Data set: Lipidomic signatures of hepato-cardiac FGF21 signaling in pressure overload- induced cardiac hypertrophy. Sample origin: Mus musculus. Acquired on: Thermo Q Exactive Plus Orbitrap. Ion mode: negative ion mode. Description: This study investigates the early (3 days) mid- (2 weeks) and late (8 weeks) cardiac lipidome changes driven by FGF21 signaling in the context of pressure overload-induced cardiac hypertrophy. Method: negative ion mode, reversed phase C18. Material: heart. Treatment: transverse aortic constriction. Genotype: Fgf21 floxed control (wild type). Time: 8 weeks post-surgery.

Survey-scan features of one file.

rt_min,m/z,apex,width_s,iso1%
3.66,337.8559,8.2e4,92,-
3.67,247.8921,1.8e5,86,-
3.67,176.8582,7.1e4,8,-
3.67,230.9880,5.9e4,22,-
3.69,870.5302,1.6e5,7,61
3.69,245.0041,5.9e4,14,-
3.72,301.8663,8.7e4,122,-
3.74,178.8576,1.4e5,4,-
3.75,161.8928,3.5e5,6,-
3.76,176.8583,8.5e4,8,-
3.76,206.8783,8.1e4,113,-
3.80,210.8478,8.0e4,9,-
3.83,218.8773,1.6e5,17,-
3.85,793.5036,3.5e5,5,56
3.85,203.8774,7.5e4,59,-
3.86,161.8928,3.6e5,9,-
3.86,782.4776,1.3e5,7,64
3.86,214.8508,7.9e4,48,-
3.87,867.5195,3.0e5,5,56
3.87,843.5192,1.7e5,6,52
3.87,293.1796,5.8e4,40,-
3.88,218.8772,1.4e5,3,-
3.88,245.8159,7.9e4,99,-
3.88,339.7882,6.1e4,123,-
3.90,819.5196,2.8e5,4,44
3.90,207.8777,1.9e5,111,-
3.90,854.4988,1.5e5,7,65
3.91,335.8567,2.8e5,125,-
3.93,564.3449,8.0e4,4,-
3.94,204.9396,4.0e5,32,-
3.94,767.4873,7.5e4,7,-
3.94,214.8458,5.9e4,5,-
3.95,880.5147,2.9e5,6,66
3.95,180.8585,2.4e5,189,-
3.95,178.8577,1.6e5,21,-
3.95,764.4669,1.1e5,5,50
3.95,210.8478,8.7e4,9,-
3.95,249.8258,6.4e4,95,-
3.96,161.8928,3.8e5,10,-
3.96,206.9878,5.9e4,10,-
3.98,209.8491,1.0e5,174,-
4.00,201.8790,1.1e5,167,-
4.02,846.5301,3.0e5,6,45
4.02,766.4827,6.3e4,4,-
4.04,304.8660,1.2e5,111,-
4.04,210.8478,8.7e4,9,-
4.04,176.8583,8.2e4,6,-
4.05,302.8653,9.1e4,115,-
4.07,164.8943,3.7e5,112,-
4.07,822.5302,1.6e5,8,50
4.08,219.8780,2.3e5,224,-
4.08,212.8487,1.4e5,178,-
4.08,176.8583,8.2e4,5,-
4.11,161.8928,3.8e5,5,-
4.11,830.4990,1.3e5,10,62
4.11,300.9919,6.8e4,12,-
4.14,869.5351,1.1e5,5,50
4.15,881.5196,3.0e5,6,42
4.15,179.8591,1.1e5,111,-
4.15,855.5035,1.0e5,6,-
4.16,218.8773,1.3e5,16,-
4.17,176.8581,7.6e4,5,-
4.19,817.5036,1.1e5,6,42
4.19,856.5129,8.9e4,10,-
4.19,793.5035,5.9e4,7,-
4.20,161.8928,3.9e5,3,-
4.20,204.9395,3.8e5,14,-
4.20,1021.4755,6.5e4,4,-
4.24,795.5190,9.9e4,5,61
4.24,758.4775,6.1e4,9,-
4.25,717.4719,7.9e4,6,-
4.26,176.8583,7.4e4,13,-
4.27,209.8798,7.9e4,112,-
4.29,210.8478,9.0e4,8,-
4.31,338.8580,2.5e5,123,16
4.31,332.8560,2.2e5,123,-
4.31,822.5300,1.7e5,7,-
4.31,178.8577,1.7e5,13,-
4.31,218.8773,1.5e5,23,-
4.32,171.8842,2.4e5,36,-
4.32,204.8781,1.3e5,143,-
4.32,210.8479,8.5e4,26,-
4.34,761.5457,8.4e4,6,60
4.36,652.4567,2.8e5,7,38
4.39,743.4878,1.3e5,9,-
4.41,577.0317,5.8e4,8,-
4.42,933.4230,1.2e5,5,49
4.42,215.8453,7.0e4,31,-
4.42,293.1796,6.7e4,42,-
4.42,932.4243,6.0e4,5,-
4.42,852.4801,5.8e4,4,-
4.42,455.0142,5.8e4,25,-
4.43,860.5460,1.2e5,6,-
4.43,884.4181,7.1e4,4,-
4.43,744.4913,6.0e4,11,-
4.44,183.8551,6.2e4,33,-
4.44,176.8581,5.9e4,3,-
4.45,349.8171,1.1e5,35,-
4.45,938.5930,9.3e4,6,-
4.45,298.8673,8.4e4,54,-
4.45,212.9971,5.9e4,3,-
4.48,376.8361,9.7e4,32,-
4.48,861.5492,6.3e4,6,-
4.49,898.5617,2.5e5,6,55
4.49,178.8576,1.2e5,5,-
4.50,212.9101,1.3e5,46,-
4.50,403.0216,6.1e4,57,-
4.50,734.4778,5.8e4,4,-
4.53,834.5305,1.1e5,5,47
4.53,176.8582,6.7e4,5,-
4.54,874.5619,1.6e5,6,47
4.54,178.8576,1.5e5,5,-
4.55,795.5189,8.8e4,6,42
4.56,409.3116,1.3e5,5,-
4.63,178.8576,1.2e5,8,-
4.63,856.5509,1.0e5,6,53
4.64,841.5358,8.8e4,5,-
4.64,973.4754,7.9e4,6,-
4.64,938.5234,7.5e4,5,-
4.67,625.0499,6.2e4,66,-
4.68,907.5356,2.2e5,7,55
4.68,308.9980,7.1e4,16,-
4.69,359.8461,9.3e4,19,-
4.69,788.5245,6.2e4,6,-
4.71,772.4936,1.5e5,6,42
4.71,804.4985,1.0e5,6,55
4.72,212.9973,7.7e4,17,-
4.73,749.5458,1.3e5,6,42
4.75,860.5462,2.4e5,6,54
4.76,806.4984,1.9e5,10,47
4.77,178.8576,1.3e5,4,-
4.79,786.5092,1.2e5,6,48
4.79,997.4760,7.9e4,11,60
4.79,962.5230,6.8e4,8,53
4.81,731.4879,6.0e4,5,-
4.81,321.0179,5.8e4,44,-
4.82,908.5821,1.6e5,7,57
4.82,178.8577,1.5e5,5,-
4.84,734.4776,2.5e5,6,41
4.84,243.9529,6.3e4,26,-
4.85,798.5301,2.8e5,5,53
4.85,176.8583,7.0e4,14,-
4.85,960.4430,6.1e4,3,-
4.87,832.5147,2.9e5,7,-
4.87,840.6224,7.6e4,19,-
4.87,244.9038,6.3e4,14,-
4.87,244.9169,6.2e4,7,-
4.87,336.9932,5.8e4,10,-
4.88,611.0341,6.9e4,66,-
4.88,236.9952,6.4e4,25,-
4.90,342.8555,1.3e5,24,-
4.90,479.0337,7.8e4,18,-
4.90,399.0266,6.6e4,9,-
4.90,152.9956,6.3e4,25,-
4.90,245.0039,6.2e4,7,-
4.90,235.9305,5.9e4,27,-
4.91,212.9972,1.0e5,15,-
4.91,796.5141,9.6e4,5,-
4.91,219.0044,8.9e4,21,-
4.91,812.5455,8.3e4,5,-
4.91,401.0059,7.2e4,75,-
4.91,367.0201,7.2e4,7,-
4.91,397.0310,6.6e4,36,-
4.91,451.0392,6.5e4,69,-
4.91,353.0245,6.4e4,38,-
4.91,429.0369,6.2e4,26,-
4.91,192.9279,5.8e4,7,-
4.93,891.5511,3.5e5,12,-
4.93,200.9392,2.7e5,47,-
4.93,746.6149,2.2e5,10,34
4.93,725.6420,2.1e5,12,-
4.93,828.5190,2.0e5,8,57
4.93,942.5488,1.8e5,12,65
4.93,172.8886,1.3e5,11,-
4.93,529.0307,9.6e4,37,-
4.93,547.0215,8.1e4,26,-
4.93,483.0087,6.5e4,57,-
4.93,559.0213,6.3e4,14,-
4.93,573.0370,6.3e4,23,-
4.93,279.0063,6.1e4,36,-
4.93,567.0279,6.1e4,16,-
4.93,657.0559,6.0e4,7,-
4.93,166.8899,5.8e4,16,-
4.93,385.0309,5.7e4,20,-
4.95,988.5384,3.8e5,11,70
4.95,864.5326,2.5e5,10,57
4.95,762.5088,2.3e5,4,62
4.95,154.9729,1.0e5,8,-
4.95,511.0398,7.6e4,60,-
4.95,235.1085,7.6e4,20,-
4.95,577.0317,6.9e4,13,-
4.95,621.0380,6.8e4,40,-
4.95,224.9950,6.3e4,55,-
4.95,389.0061,5.9e4,38,-
4.95,533.0424,5.9e4,62,-
4.96,1023.4913,3.5e5,13,60
4.96,206.9416,2.7e5,32,-
4.96,1022.4922,2.2e5,12,-
4.96,230.9312,8.4e4,52,-
4.96,815.5245,8.3e4,9,-
4.96,268.9856,7.3e4,64,-
4.96,315.0075,6.8e4,51,-
4.96,593.0435,6.8e4,62,-
4.96,169.0070,6.8e4,38,-
4.98,892.5549,1.7e5,11,33
4.98,233.9302,1.1e5,13,-
4.98,161.8882,1.1e5,32,-
4.98,230.9880,8.1e4,12,-
4.98,195.0065,7.9e4,18,-
4.98,183.0064,6.9e4,12,-
4.98,251.1400,6.6e4,60,-
4.98,569.0242,5.9e4,19,-
4.99,164.8943,3.7e5,22,-
4.99,186.9978,1.1e5,79,-
4.99,233.0038,9.7e4,42,-
4.99,435.0275,8.3e4,44,-
4.99,369.0362,7.8e4,63,-
4.99,597.0555,7.6e4,4,-
4.99,174.0760,6.7e4,7,-
4.99,340.8598,6.6e4,12,-
4.99,194.9877,6.5e4,45,-
4.99,551.0334,6.2e4,89,-
5.00,265.0106,8.3e4,46,-
5.00,222.9993,8.0e4,43,-
5.00,281.0054,6.7e4,4,-
5.00,525.0555,6.5e4,9,-
5.00,474.2863,5.9e4,11,-
5.01,762.6008,2.4e5,28,-
5.01,186.1125,1.6e5,71,-
5.01,221.1289,1.3e5,68,-
5.01,279.1715,1.1e5,9,-
5.01,180.9883,8.7e4,130,-
5.01,423.0082,8.4e4,14,-
5.01,289.0117,8.1e4,43,-
5.01,909.4219,7.3e4,7,-
5.01,467.0340,6.8e4,16,-
5.01,421.0120,6.8e4,18,-
5.01,545.0252,6.3e4,10,-
5.01,455.0143,6.3e4,28,-
5.01,176.0706,6.2e4,65,-
5.01,367.0038,6.0e4,34,-
5.01,675.0473,6.0e4,19,-
5.01,641.0447,5.9e4,49,-
5.01,860.4184,5.9e4,4,-
5.03,341.8577,8.3e4,36,-
5.03,433.0117,7.7e4,57,-
5.03,742.6323,7.7e4,18,51
5.03,405.0172,7.7e4,18,-
5.03,391.0029,6.0e4,30,-
5.04,519.0266,6.6e4,30,-
5.05,860.5908,3.2e5,49,-
5.05,806.5352,1.1e5,10,60
5.05,909.5507,8.7e4,4,49
5.05,437.0234,8.1e4,39,-
5.05,166.0861,7.6e4,88,-
5.05,212.9972,6.7e4,20,-
5.05,230.9872,6.5e4,9,-
5.06,199.8500,1.8e5,3,-
5.06,353.0245,7.5e4,15,-
5.06,307.0021,6.9e4,39,-
5.06,485.0247,6.2e4,75,-
5.07,273.0169,1.2e5,19,-
5.07,719.4879,9.9e4,12,-
5.09,183.9161,1.3e5,10,-
5.09,359.8460,8.0e4,10,-
5.09,815.5620,7.1e4,36,-
5.09,789.5284,7.0e4,8,-
5.10,330.8575,1.9e5,14,-
5.10,227.9066,9.3e4,10,-
5.10,228.9053,8.4e4,12,-
5.10,215.8453,7.5e4,11,-
5.10,284.9969,6.2e4,58,-
5.12,226.9086,8.6e4,10,-
5.12,182.9183,7.2e4,9,-
5.12,197.8557,7.0e4,9,-
5.12,349.8172,5.9e4,7,-
5.13,212.9101,1.3e5,13,-
5.13,171.8842,7.6e4,7,-
5.13,358.8483,5.8e4,6,-
5.14,201.8581,3.4e5,13,-
5.14,245.8242,2.8e5,12,-
5.14,242.8232,2.7e5,13,-
5.14,198.9034,2.0e5,9,-
5.14,243.9057,1.7e5,11,-
5.14,338.8580,1.6e5,13,-
5.14,216.8531,1.5e5,12,-
5.14,198.8635,1.5e5,14,-
5.14,332.8559,1.4e5,12,-
5.14,217.8776,1.0e5,9,-
5.14,240.9111,8.5e4,10,-
5.14,818.5141,7.5e4,4,-
5.14,259.9009,6.1e4,12,-
5.14,247.8921,5.7e4,8,-
5.16,334.8556,2.4e5,13,-
5.16,304.8660,9.2e4,11,-
5.16,864.5771,8.4e4,4,48
5.16,247.8237,7.3e4,15,-
5.16,257.0050,6.3e4,60,-
5.18,765.5770,1.9e5,5,32
5.18,878.5926,1.2e5,5,-
5.18,895.5352,1.0e5,5,52
5.19,336.8562,3.5e5,14,-
5.19,333.8565,2.3e5,13,-
5.19,326.1881,2.1e5,116,-
5.19,204.8781,9.4e4,15,-
5.19,337.0297,8.1e4,43,-
5.19,182.9864,7.3e4,78,-
5.19,274.8960,6.1e4,10,-
5.21,258.9007,2.4e5,13,-
5.21,248.8256,2.3e5,14,-
5.21,335.8566,1.5e5,11,-
5.21,178.8575,1.5e5,12,-
5.21,832.5505,1.2e5,7,-
5.21,924.5770,9.9e4,4,73
5.21,243.9528,8.3e4,9,-
5.21,218.1292,7.2e4,52,-
5.21,162.9976,7.2e4,71,-
5.21,202.8563,7.2e4,14,-
5.21,565.0488,6.3e4,34,-
5.21,301.8663,6.3e4,13,-
5.21,209.8798,5.9e4,21,-
5.22,777.4728,1.3e5,5,46
5.22,210.8475,8.9e4,8,-
5.22,161.9124,8.8e4,18,-
5.22,808.5146,6.5e4,12,-
5.23,769.5029,3.5e5,7,52
5.23,764.5239,2.5e5,6,34
5.23,725.6420,2.3e5,11,-
5.23,207.8777,1.2e5,16,-
5.23,176.8576,1.1e5,7,-
5.23,790.5031,1.1e5,14,-
5.23,150.8882,8.4e4,19,-
5.23,561.0368,8.1e4,22,-
5.23,952.4283,6.5e4,7,-
5.23,279.1636,6.2e4,5,-
5.23,302.8652,6.1e4,12,-
5.23,655.0411,5.8e4,31,-
5.25,182.8555,2.0e5,6,-
5.25,920.4397,1.6e5,8,64
5.25,211.8492,1.0e5,9,-
5.25,205.8769,8.5e4,25,-
5.25,368.9996,7.7e4,53,-
5.25,615.0460,6.6e4,14,-
5.25,463.0225,6.4e4,65,-
5.25,271.0206,6.1e4,15,-
5.25,299.0143,5.8e4,24,-
5.27,177.8588,3.5e5,6,-
5.27,934.4398,2.4e5,9,-
5.27,179.8590,2.2e5,7,-
5.27,182.8605,2.1e5,7,-
5.27,206.8499,1.8e5,7,-
5.27,176.8582,1.5e5,7,-
5.27,180.8548,1.3e5,6,-
5.27,214.8507,1.3e5,7,-
5.27,179.8559,9.2e4,9,-
5.27,235.1448,8.2e4,34,-
5.27,303.0073,7.3e4,42,-
5.27,673.0326,6.9e4,5,-
5.27,756.4973,6.8e4,4,-
5.27,431.0158,6.5e4,42,-
5.27,477.0382,6.0e4,8,-
5.27,327.0076,6.0e4,23,-
5.28,962.3893,3.5e5,6,-
5.28,963.3906,3.5e5,5,-
5.28,174.8598,3.1e5,7,-
5.28,961.3890,3.1e5,5,-
5.28,746.6137,1.9e5,13,-
5.28,902.4288,1.5e5,5,-
5.28,726.6452,1.2e5,6,-
5.28,884.4403,1.2e5,4,-
5.28,208.8483,9.9e4,6,-
5.28,731.6223,8.5e4,8,-
5.28,267.0097,6.9e4,3,-
5.28,211.8461,6.6e4,5,-
5.28,309.1746,6.4e4,53,-
5.28,331.0028,6.3e4,7,-
5.29,178.8577,3.2e5,3,-
5.29,212.8486,2.7e5,7,-
5.29,958.3900,2.4e5,6,61
5.29,209.8490,2.0e5,8,-
5.29,854.4954,1.8e5,8,71
5.29,795.5187,1.2e5,8,56
5.29,867.5511,1.0e5,11,-
5.29,201.8790,9.5e4,14,-
5.29,214.8456,8.2e4,7,-
5.29,762.5090,7.9e4,5,-
5.29,701.5845,7.6e4,23,-
5.29,298.9961,7.4e4,24,-
5.29,742.6326,7.4e4,24,-
5.29,413.0258,7.1e4,3,-
5.29,474.2861,6.8e4,8,-
5.29,181.8561,6.4e4,6,-
5.29,541.0501,5.8e4,12,-
5.30,790.5202,1.9e5,8,-
5.30,808.5507,1.2e5,15,70
5.30,832.5144,7.6e4,7,-
5.30,413.0055,7.5e4,7,-
5.30,539.0346,6.7e4,39,-
5.30,203.8773,6.3e4,13,-
5.30,525.0187,6.3e4,7,-
